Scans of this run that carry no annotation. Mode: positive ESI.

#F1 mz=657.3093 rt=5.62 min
87.0655=2, 187.0964=8, 227.0908=4, 245.1391=4, 267.0917=2, 267.1235=5, 337.1018=14, 338.1017=7, 339.9818=11, 342.0002=2, 361.0525=2, 413.1774=26, 414.1852=4, 433.2284=2, 453.2060=9, 454.2061=3, 495.6559=2, 535.2285=2, 619.3270=2, 646.8020=2, 655.3700=2, 657.3092=100

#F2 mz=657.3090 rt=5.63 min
125.0973=2, 188.1033=3, 209.0915=2, 223.0666=2, 227.0948=3, 239.0557=2, 245.1424=6, 260.1482=2, 267.1227=7, 270.2282=3, 335.0853=3, 337.1045=10, 338.1135=3, 339.9811=15, 340.9831=5, 341.9935=4, 377.1253=3, 413.1759=13, 414.1736=2, 453.2091=3, 655.2167=3, 657.3089=100

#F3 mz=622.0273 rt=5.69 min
90.9752=6, 109.0368=6, 167.9353=5, 210.9196=6, 219.1125=5, 251.0790=5, 271.9491=5, 285.1675=5, 365.0652=24, 373.9665=7, 394.9907=5, 395.1102=100, 396.1049=11, 413.9875=6, 417.8260=5, 438.0878=6, 477.9810=7, 496.5936=5, 514.1353=5, 540.0156=9, 619.3612=8, 622.0291=83

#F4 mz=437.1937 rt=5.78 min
90.9763=10, 188.8855=6, 194.9981=9, 199.0414=8, 229.1785=12, 244.9229=6, 263.0132=8, 288.9152=7, 294.9290=9, 300.7464=7, 321.9651=13, 363.1556=7, 383.8500=10, 388.8874=6, 398.1028=7, 400.0720=7, 401.9620=13, 412.1978=15, 412.8528=6, 413.9800=10, 434.9068=10, 437.2002=100

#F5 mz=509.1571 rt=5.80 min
102.0659=10, 146.0908=9, 214.9216=6, 249.1873=8, 251.0704=58, 260.0995=12, 268.1169=7, 269.0777=15, 281.0512=8, 281.0814=100, 281.2911=9, 282.0903=17, 283.0907=6, 299.0899=38, 300.0972=14, 367.8721=9, 417.7138=8, 421.8372=11, 430.7776=8, 444.1696=9, 464.0880=9, 507.3297=10

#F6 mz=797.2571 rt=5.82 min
105.0366=3, 125.0956=3, 144.1063=4, 173.0867=3, 226.9530=3, 260.1246=3, 280.9681=3, 281.0233=4, 281.0783=100, 282.0824=15, 284.1360=3, 299.0502=4, 299.0873=23, 300.0969=3, 312.9857=4, 318.8438=3, 321.9027=4, 536.8137=3, 539.1641=29, 540.1666=9, 543.1208=3, 628.1462=3

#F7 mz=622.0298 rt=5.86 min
123.0395=6, 177.1191=7, 267.9472=8, 269.9358=5, 276.9406=6, 288.9127=5, 288.9806=5, 331.9533=5, 332.9320=5, 337.0996=31, 338.1071=5, 351.9640=6, 353.9578=7, 393.9719=15, 475.9848=5, 479.8137=7, 494.0591=6, 535.1160=5, 540.0085=15, 573.0715=8, 574.9021=5, 622.0288=100

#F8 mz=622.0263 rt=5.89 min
140.0652=5, 187.0146=5, 188.8818=6, 229.9138=5, 246.9186=5, 248.9181=5, 264.9053=5, 267.0620=5, 274.9310=6, 300.9076=5, 331.9450=5, 337.1069=14, 349.9698=6, 351.9528=7, 353.9455=8, 391.9778=5, 393.9784=18, 413.4794=6, 540.3491=6, 543.0911=7, 558.0396=8, 622.0278=100

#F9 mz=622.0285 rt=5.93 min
89.0626=7, 208.9640=7, 225.9328=6, 227.9339=7, 246.9795=8, 252.9322=5, 254.9206=6, 264.9263=6, 284.8219=6, 288.0103=7, 291.9402=12, 347.1879=7, 393.9781=9, 418.8877=5, 476.9134=5, 477.9978=11, 529.0842=6, 557.9962=7, 574.9637=6, 584.0908=7, 606.1207=7, 622.0289=100

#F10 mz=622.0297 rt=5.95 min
149.1000=4, 239.0550=4, 264.9292=8, 283.0269=5, 290.9277=7, 301.0486=4, 329.9518=5, 331.9531=6, 383.1839=5, 413.9874=4, 430.9318=4, 452.8458=5, 477.9914=6, 539.1179=4, 539.9844=11, 558.0090=5, 559.0018=5, 574.9163=5, 578.9855=5, 591.0425=5, 615.6688=5, 622.0269=100

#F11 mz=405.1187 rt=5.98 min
131.0856=4, 164.0491=5, 175.0139=9, 205.0502=7, 217.0531=5, 222.0316=6, 238.8991=5, 259.0698=5, 299.8180=6, 332.0534=14, 346.9240=4, 347.0750=19, 354.1314=6, 357.0490=12, 362.4440=5, 373.0889=5, 375.0193=5, 375.0689=22, 376.0803=7, 387.1959=10, 390.0991=7, 405.1153=100

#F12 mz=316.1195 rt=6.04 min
81.0702=9, 97.0846=8, 149.0379=12, 149.0601=100, 211.0289=9, 238.9007=8, 243.0479=8, 256.0576=14, 259.0909=8, 272.1002=10, 273.0860=9, 283.0296=7, 283.1011=12, 284.0587=9, 284.1010=10, 286.0734=69, 287.0818=7, 292.0432=13, 299.2213=12, 299.2728=9, 301.0976=10, 316.1154=57

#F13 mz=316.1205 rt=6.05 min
148.8109=8, 149.0607=100, 149.8982=4, 150.0567=8, 165.1288=7, 186.9062=7, 194.0505=7, 229.0435=4, 247.9639=7, 250.9465=5, 254.0604=4, 257.0665=4, 258.0742=5, 267.9830=6, 272.0917=9, 282.0740=6, 284.0546=14, 286.0727=57, 287.0783=21, 310.9419=6, 311.7397=6, 316.1178=95

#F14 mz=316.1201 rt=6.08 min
95.0491=10, 106.0353=6, 124.1055=7, 141.0956=6, 149.0363=12, 149.0590=100, 150.0707=12, 189.0455=6, 194.0428=5, 231.1009=10, 239.0065=6, 243.0392=6, 243.0950=6, 255.0704=7, 257.1124=6, 258.1016=7, 265.1361=9, 271.0862=6, 284.0550=7, 286.0696=39, 314.0752=7, 316.1161=22

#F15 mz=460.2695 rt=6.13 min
87.0349=4, 107.0874=6, 117.0614=8, 119.0858=100, 120.0880=25, 133.0652=5, 135.0826=37, 136.0856=8, 145.0957=3, 194.8599=4, 217.1167=4, 256.8873=5, 281.0854=5, 281.1376=21, 325.1016=4, 361.9738=4, 397.1950=5, 415.2148=78, 416.2233=10, 429.1506=4, 450.1551=4, 460.2704=46

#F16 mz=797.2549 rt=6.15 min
216.0451=2, 273.8405=2, 281.0795=100, 282.0828=6, 283.0786=3, 287.0742=1, 299.0898=23, 300.0934=5, 322.1081=2, 450.8387=1, 467.2065=2, 488.9627=1, 536.9279=2, 539.1706=40, 540.1700=7, 541.1751=1, 596.7933=1, 717.3940=1, 748.8467=1, 749.4828=1, 753.2938=1, 778.2817=1

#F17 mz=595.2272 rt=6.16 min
81.0686=3, 120.0786=3, 151.1514=2, 203.8737=3, 222.9676=2, 245.1416=2, 304.9579=3, 335.2637=8, 337.1053=35, 337.1406=100, 338.1444=33, 339.1521=3, 377.0965=3, 378.1754=4, 383.1096=3, 400.0477=3, 427.9033=3, 470.2169=2, 501.8474=3, 503.9445=3, 506.8608=3, 546.8170=3

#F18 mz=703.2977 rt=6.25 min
483.1620=4, 484.1722=4, 496.1811=3, 497.1817=17, 498.1852=8, 515.1946=3, 537.3011=6, 556.1877=5, 557.1987=5, 631.2351=7, 657.2607=17, 658.2643=10, 659.2538=7, 659.2843=5, 660.2711=5, 685.2849=6, 686.2830=4, 687.2838=4, 699.3549=30, 700.3615=96, 701.3584=24, 703.2962=100

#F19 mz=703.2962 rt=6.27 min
484.1799=6, 486.1843=4, 497.1837=19, 498.1393=4, 498.1837=8, 516.2100=3, 537.2896=4, 538.3038=8, 539.3144=3, 542.2210=4, 558.2059=3, 630.2368=4, 633.2859=4, 657.2571=16, 658.2468=20, 659.2643=10, 660.2714=4, 685.2913=8, 699.3581=21, 700.3626=59, 701.3655=15, 703.2971=100

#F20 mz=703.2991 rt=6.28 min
371.1063=3, 470.1635=5, 484.1691=6, 497.1805=7, 498.1777=3, 499.1898=4, 525.2031=3, 527.2394=2, 538.3115=4, 556.1962=4, 558.2077=4, 652.5299=3, 657.2502=6, 658.2628=15, 659.2656=7, 660.2620=3, 685.2863=4, 686.2828=4, 699.3561=15, 700.3665=23, 701.3622=9, 703.2985=100

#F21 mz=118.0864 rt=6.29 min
117.0264=11, 117.9800=10, 118.0872=100, 118.3408=4, 118.3602=8

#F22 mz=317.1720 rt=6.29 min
105.0378=6, 129.0689=6, 135.1137=4, 149.0599=61, 150.0614=4, 199.0836=5, 202.9891=5, 253.0397=6, 257.1574=6, 259.0951=7, 279.2332=5, 280.2286=4, 291.9276=3, 292.8979=7, 299.1587=3, 317.1741=100

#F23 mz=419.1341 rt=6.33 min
191.0840=9, 197.9080=7, 202.0633=6, 211.0271=8, 213.0542=5, 237.0568=6, 244.0634=7, 282.8734=11, 291.0761=6, 313.0332=8, 314.0384=9, 331.0398=15, 346.0759=7, 350.8897=6, 359.2432=8, 386.1107=6, 389.0887=33, 393.1470=6, 403.0981=6, 404.1061=14, 417.1158=7, 419.1312=100

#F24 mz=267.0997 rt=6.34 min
131.0479=13, 135.0844=12, 173.1324=9, 186.1427=14, 202.8950=13, 209.0211=8, 222.9916=5, 224.8944=10, 242.9016=12, 250.0152=16, 267.0963=100

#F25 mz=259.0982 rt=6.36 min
109.9523=4, 161.0563=3, 169.0651=5, 173.0221=3, 177.0552=6, 189.0560=8, 193.0511=2, 201.0552=4, 202.0929=3, 203.0663=2, 205.0474=6, 215.0571=4, 217.0491=10, 224.9941=2, 227.0575=5, 227.0780=10, 227.1481=2, 229.0478=25, 231.0509=4, 235.0470=2, 243.0684=3, 259.0968=100

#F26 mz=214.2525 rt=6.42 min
82.9465=7, 83.0250=16, 142.0444=15, 143.9892=12, 170.0411=17, 185.9293=12, 192.8873=13, 193.2359=8, 198.1112=8, 214.2556=100

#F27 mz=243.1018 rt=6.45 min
131.0511=11, 132.9876=6, 147.0416=5, 153.0740=6, 158.9185=5, 158.9646=5, 159.0322=7, 159.0707=7, 162.0652=8, 176.0154=6, 182.0853=6, 188.0423=7, 189.0296=10, 201.0490=5, 211.0747=10, 213.0576=6, 216.9980=7, 225.0645=8, 225.1528=7, 227.0672=22, 243.0980=100

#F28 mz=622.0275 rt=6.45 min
95.0870=6, 118.0004=8, 204.9721=5, 217.9060=5, 226.9899=4, 227.9089=5, 245.9367=5, 274.9405=7, 276.9013=4, 288.9938=6, 290.0128=4, 339.9556=5, 342.8593=4, 354.9424=4, 373.9793=6, 413.9795=4, 440.8092=4, 539.8326=5, 540.0015=17, 548.9548=4, 583.0470=6, 622.0303=100

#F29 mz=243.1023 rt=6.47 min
146.0394=3, 169.0711=5, 170.0715=2, 175.0324=2, 178.9801=2, 181.0700=3, 187.1090=2, 188.0640=2, 189.0499=8, 195.0163=2, 201.0456=4, 211.0825=3, 212.0726=2, 213.0492=2, 215.0153=2, 215.1063=5, 226.2197=3, 227.0441=2, 227.0702=11, 231.0834=3, 241.0803=2, 243.1003=100

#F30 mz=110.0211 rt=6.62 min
87.0029=70, 88.9999=8, 95.0107=13, 96.0093=100, 96.0348=11, 97.0110=28, 98.0131=22, 99.0128=18, 106.0160=10

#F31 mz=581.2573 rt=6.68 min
125.0966=3, 187.0988=4, 209.0739=3, 227.0931=2, 228.0909=3, 253.0541=3, 254.9336=2, 262.1073=4, 284.9576=3, 334.8972=2, 337.1046=19, 338.0925=2, 338.1302=3, 350.1403=3, 355.1374=3, 361.4315=4, 389.7027=3, 395.1620=7, 413.1768=3, 435.2085=2, 436.2080=3, 581.2604=100

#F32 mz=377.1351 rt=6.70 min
80.9471=6, 149.0642=6, 158.9289=7, 177.0501=6, 195.1192=6, 200.9523=6, 223.9909=9, 248.9133=8, 249.1122=5, 255.0795=6, 270.9821=7, 287.1887=5, 311.0437=8, 312.9081=6, 317.3453=9, 328.9151=5, 353.2041=9, 354.0109=10, 359.1272=8, 375.1070=11, 375.3109=7, 377.1336=100

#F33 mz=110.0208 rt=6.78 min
86.9869=43, 87.0027=100, 88.0042=85, 90.0084=35, 96.0086=86, 99.0140=64, 105.0145=43, 106.0132=32, 107.9243=15

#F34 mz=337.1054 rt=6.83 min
95.0125=4, 181.1215=4, 213.0580=3, 269.1055=3, 275.0602=7, 281.1040=4, 290.8790=6, 300.7091=3, 301.7323=2, 318.9649=4, 331.7186=2, 333.6665=2, 335.0760=3, 335.1250=49, 335.1993=4, 337.1029=100

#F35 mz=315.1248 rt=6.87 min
91.0524=9, 105.0337=11, 107.0839=9, 131.0546=12, 149.0589=100, 150.0649=9, 152.0600=12, 155.0816=9, 160.1224=15, 237.8949=12, 247.9986=10, 250.0251=9, 254.8535=12, 257.0881=9, 259.0941=13, 271.1583=9, 272.9151=12, 284.1380=12, 291.9092=9, 312.9005=11, 313.1412=31, 313.2316=11

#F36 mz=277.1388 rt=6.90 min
79.0530=8, 80.9501=7, 93.0680=7, 97.0260=7, 98.9732=6, 106.0726=8, 109.1010=6, 117.9852=6, 128.0253=12, 131.0013=12, 133.9660=10, 148.9974=10, 156.0366=55, 157.0322=8, 158.9925=7, 193.0369=7, 203.0263=13, 227.0007=7, 236.9403=7, 245.2242=7, 259.0354=8, 277.1391=100

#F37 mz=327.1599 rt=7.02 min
117.0678=10, 120.9956=11, 141.0703=11, 161.0170=18, 175.0396=14, 215.0320=17, 231.0715=10, 237.9393=13, 246.8672=12, 253.1001=15, 255.0461=10, 260.9277=10, 271.1025=30, 272.1101=11, 280.9915=10, 283.9069=18, 284.2843=19, 285.1079=18, 297.1156=13, 317.1736=14, 325.2445=13, 327.1573=100

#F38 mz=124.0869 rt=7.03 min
84.9627=10, 99.9493=14, 116.9712=7, 124.0889=100

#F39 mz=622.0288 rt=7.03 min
131.1069=7, 147.0993=6, 163.0779=6, 186.9654=8, 244.9291=7, 248.9752=7, 269.9386=9, 288.9349=8, 290.9253=6, 303.9588=6, 331.0087=7, 331.9500=17, 349.9738=11, 365.3038=6, 373.1320=7, 386.6814=6, 397.1012=7, 540.0095=11, 548.5492=7, 558.0115=11, 584.0602=8, 622.0273=100

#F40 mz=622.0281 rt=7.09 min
99.9889=7, 108.0958=9, 187.0530=6, 203.0316=7, 219.0000=6, 245.9331=6, 247.9286=17, 257.0794=18, 298.9205=6, 314.1462=9, 337.1063=7, 411.9911=8, 413.9798=6, 448.8336=6, 477.9846=7, 496.6508=8, 505.0495=8, 534.9825=9, 536.1613=7, 540.0131=7, 607.3446=7, 622.0270=100

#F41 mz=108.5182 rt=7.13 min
87.0066=100, 96.0077=54, 97.0126=48, 97.9002=18, 100.0225=24, 106.0151=42

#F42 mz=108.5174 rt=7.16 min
87.0060=100, 96.0088=69, 98.0133=45

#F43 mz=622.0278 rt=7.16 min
145.0080=6, 176.8673=5, 185.9472=5, 246.9197=13, 249.9361=11, 269.9360=7, 274.9270=6, 288.8320=7, 289.9441=6, 310.1050=7, 314.0960=7, 336.9236=6, 339.2087=6, 374.0735=5, 451.2867=5, 455.9903=8, 477.6903=6, 493.0110=6, 506.1076=6, 540.0016=17, 546.1766=7, 622.0297=100

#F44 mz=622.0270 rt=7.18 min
127.8404=4, 169.9579=5, 173.9710=4, 197.1413=6, 243.9435=6, 260.9439=4, 267.9311=5, 290.9336=5, 331.9565=5, 351.1702=4, 363.1808=5, 365.1369=5, 393.9860=5, 429.9938=4, 455.9852=5, 477.9853=4, 479.9607=4, 527.0353=6, 540.0022=11, 558.0152=12, 607.7769=5, 622.0265=100

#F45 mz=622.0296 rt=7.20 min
81.0332=6, 157.0844=6, 239.8671=8, 245.9400=9, 288.8702=6, 289.9564=6, 329.9571=7, 337.1828=6, 340.8472=9, 351.9591=6, 353.9558=7, 378.9738=6, 388.8097=6, 405.1356=7, 447.3744=7, 475.9814=7, 477.9850=7, 489.1628=8, 515.4987=7, 540.0046=11, 541.0153=6, 622.0284=100

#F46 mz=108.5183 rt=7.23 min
86.0089=17, 87.0060=100, 95.0144=25, 96.0095=43

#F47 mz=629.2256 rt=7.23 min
224.8875=8, 298.2029=7, 440.1540=7, 441.1896=7, 443.1927=8, 467.1798=13, 468.1685=8, 469.1907=16, 482.1907=9, 483.1587=7, 496.1761=16, 497.1443=7, 497.1899=8, 542.2028=11, 569.1019=9, 569.2022=41, 570.0555=8, 570.2094=44, 571.2117=15, 600.2192=8, 627.3287=8, 629.2256=100

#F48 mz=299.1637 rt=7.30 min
91.0501=7, 95.0874=11, 131.0492=17, 132.0533=14, 141.0741=8, 159.0414=8, 175.0417=14, 178.0621=6, 187.0407=100, 188.0411=7, 204.9706=8, 213.1758=10, 230.9661=9, 242.0336=7, 243.1010=32, 244.1080=10, 251.9243=6, 261.1113=9, 274.9984=5, 282.2264=8, 297.2065=8, 299.1629=78

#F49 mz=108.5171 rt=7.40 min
77.9981=45, 86.0091=55, 87.0062=100, 96.0081=89, 103.0370=34, 105.0141=33

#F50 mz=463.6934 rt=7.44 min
84.0281=9, 84.0457=24, 85.0346=14, 130.0489=45, 177.0314=11, 180.0678=12, 241.9955=13, 261.2291=11, 285.1068=21, 303.1180=11, 325.9840=11, 335.1981=11, 335.2603=22, 336.2615=10, 426.1793=18, 426.6817=10, 432.2009=11, 447.6890=12, 448.6897=11, 459.1809=11, 460.2269=18, 463.6897=100

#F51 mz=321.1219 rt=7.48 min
115.0727=11, 137.9578=9, 149.0038=6, 167.0249=9, 187.0171=8, 217.7759=14, 226.8718=10, 235.0868=44, 259.1039=13, 273.8941=8, 281.0768=7, 298.9174=7, 300.0109=7, 300.9593=4, 319.0585=6, 319.1919=9, 321.1214=100

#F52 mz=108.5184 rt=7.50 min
82.9987=41, 87.0062=100, 95.0321=34, 96.0119=18, 97.0098=31

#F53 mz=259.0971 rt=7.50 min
89.0631=3, 129.9680=3, 157.1933=4, 159.0434=3, 160.0832=4, 170.0730=3, 177.0558=6, 189.0540=4, 198.0049=3, 199.0801=3, 201.0574=5, 202.0275=5, 205.0514=12, 206.0497=3, 215.0688=5, 217.0850=5, 226.0573=3, 226.8719=3, 227.0681=4, 229.0526=30, 244.0714=4, 259.0954=100

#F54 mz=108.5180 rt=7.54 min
77.9983=22, 86.0075=22, 86.9569=31, 87.0040=100, 90.9052=17, 96.0123=38

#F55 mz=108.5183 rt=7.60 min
87.0059=100, 89.9694=30, 96.0094=52, 98.0133=31, 99.0144=25, 104.0348=10

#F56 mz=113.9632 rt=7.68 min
90.9366=10, 113.9638=100

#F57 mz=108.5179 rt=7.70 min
77.9986=70, 87.0001=29, 96.0090=100, 99.0131=32, 105.0168=32

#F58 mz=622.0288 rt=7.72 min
105.0341=7, 123.0430=8, 133.0859=6, 174.0888=8, 206.0754=10, 206.9699=9, 246.9177=14, 292.1167=8, 337.2096=9, 338.1049=7, 350.7984=8, 371.9687=7, 393.9687=12, 397.9970=7, 411.9769=7, 413.9789=7, 450.9643=9, 456.1719=7, 475.9975=18, 540.0010=12, 540.0848=9, 622.0318=100

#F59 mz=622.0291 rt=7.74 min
248.9170=8, 264.9738=6, 289.9445=11, 300.9063=6, 311.9397=6, 331.9568=8, 380.9845=6, 389.0773=6, 391.9720=8, 393.9657=10, 429.1332=6, 477.9951=12, 493.2624=6, 500.8409=7, 506.2284=6, 540.0021=6, 540.9984=7, 589.1013=9, 589.2372=8, 597.1525=7, 603.7646=7, 622.0247=100

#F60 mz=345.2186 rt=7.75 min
109.0265=6, 120.9506=6, 120.9672=18, 158.9310=7, 163.0762=13, 225.0127=7, 233.0914=23, 244.1742=3, 251.1079=6, 274.1145=4, 275.0274=5, 297.0333=10, 321.3538=7, 321.6551=8, 332.0506=6, 343.2665=6, 345.2138=100

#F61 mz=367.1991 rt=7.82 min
98.9842=27, 102.9669=11, 113.1343=7, 124.9361=25, 151.0352=8, 211.1113=15, 212.1128=7, 255.0708=14, 264.8685=6, 275.1488=11, 285.1060=8, 303.0963=7, 306.0716=10, 316.7809=9, 321.1502=7, 324.2442=6, 326.1057=6, 327.0843=5, 331.2841=6, 365.1453=28, 365.1910=8, 367.2023=100

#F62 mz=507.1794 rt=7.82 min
135.1230=7, 188.9092=7, 188.9413=7, 206.0551=6, 206.9320=6, 216.9226=11, 233.9197=6, 265.0854=46, 267.0126=6, 281.0889=8, 284.9958=7, 303.0848=6, 329.0547=6, 339.2856=7, 340.0568=6, 368.8219=7, 423.1709=7, 441.1726=15, 458.1837=7, 485.0463=6, 499.2534=8, 507.1827=100

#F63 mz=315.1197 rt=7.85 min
84.9599=12, 105.0326=10, 112.1167=10, 145.0051=10, 149.0599=100, 176.9337=8, 192.9841=11, 205.9393=9, 214.9156=8, 232.9257=5, 243.0668=8, 245.9824=17, 246.0937=11, 246.8812=6, 254.1801=17, 289.9092=5, 292.9662=7, 304.2243=18

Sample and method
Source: Citrus sinensis
Acquired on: maXis 4G
Preparation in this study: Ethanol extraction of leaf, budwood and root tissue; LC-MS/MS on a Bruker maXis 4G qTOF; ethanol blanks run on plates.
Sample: material: Leaf; extract: ethanol; disease rating: 2.5; genotype: rootstock Swingle; setting: orchard grove; strain: Valencia scion
Study: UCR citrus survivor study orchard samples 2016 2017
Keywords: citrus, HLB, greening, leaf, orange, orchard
